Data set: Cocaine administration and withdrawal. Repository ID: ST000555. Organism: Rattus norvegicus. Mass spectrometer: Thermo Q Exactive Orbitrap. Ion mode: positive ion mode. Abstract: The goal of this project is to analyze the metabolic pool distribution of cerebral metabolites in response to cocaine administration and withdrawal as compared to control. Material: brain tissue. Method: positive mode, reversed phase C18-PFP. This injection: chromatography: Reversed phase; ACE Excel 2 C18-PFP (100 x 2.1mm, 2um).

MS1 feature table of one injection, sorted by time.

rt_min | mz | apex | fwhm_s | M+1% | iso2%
5.99 | 788.6 | 6.4e4 | 2 | 60 | -
5.99 | 496.7 | 6.1e4 | 2 | 39 | -
5.99 | 681.6 | 6.0e4 | 3 | - | -
5.99 | 797.9 | 5.8e4 | 2 | - | -
5.99 | 816.5 | 5.7e4 | 3 | - | -
5.99 | 870.9 | 5.4e4 | 2 | - | -
5.99 | 742.4 | 5.2e4 | 3 | 69 | -
5.99 | 680.3 | 4.8e4 | 2 | - | -
5.99 | 970.0 | 4.7e4 | 3 | - | -
5.99 | 537.5 | 4.6e4 | 2 | 52 | -
5.99 | 973.6 | 4.4e4 | 2 | 37 | -
5.99 | 745.6 | 4.1e4 | 3 | - | -
5.99 | 723.7 | 4.1e4 | 2 | - | -
5.99 | 747.4 | 4.1e4 | 3 | - | -
5.99 | 696.4 | 3.9e4 | 4 | - | -
5.99 | 867.4 | 3.9e4 | 2 | - | -
5.99 | 528.2 | 3.7e4 | 2 | - | -
5.99 | 893.2 | 3.7e4 | 2 | 68 | -
5.99 | 930.8 | 3.3e4 | 2 | - | -
6.00 | 690.2 | 1.5e5 | 2 | 69 | -
6.00 | 689.3 | 1.4e5 | 2 | - | -
6.00 | 692.2 | 1.3e5 | 3 | 64 | -
6.00 | 688.2 | 1.1e5 | 3 | - | -
6.00 | 455.0 | 9.6e4 | 4 | - | -
6.00 | 495.4 | 8.2e4 | 3 | 38 | 29
6.00 | 408.9 | 7.5e4 | 3 | - | -
6.00 | 694.3 | 6.6e4 | 2 | - | -
6.00 | 826.4 | 6.5e4 | 6 | - | -
6.00 | 674.6 | 6.0e4 | 2 | - | -
6.00 | 695.7 | 6.0e4 | 2 | 51 | -
6.00 | 535.3 | 5.4e4 | 3 | - | -
6.00 | 438.4 | 4.9e4 | 2 | - | -
6.00 | 439.2 | 4.4e4 | 3 | - | -
6.00 | 533.0 | 4.0e4 | 5 | - | -
6.00 | 913.2 | 4.0e4 | 3 | - | -
6.00 | 703.3 | 3.3e4 | 4 | 68 | -
6.01 | 204.1 | 1.2e5 | 2 | - | -
6.01 | 534.0 | 6.2e4 | 4 | - | -
6.01 | 536.2 | 4.9e4 | 2 | 47 | -
6.01 | 510.2 | 4.8e4 | 5 | - | -
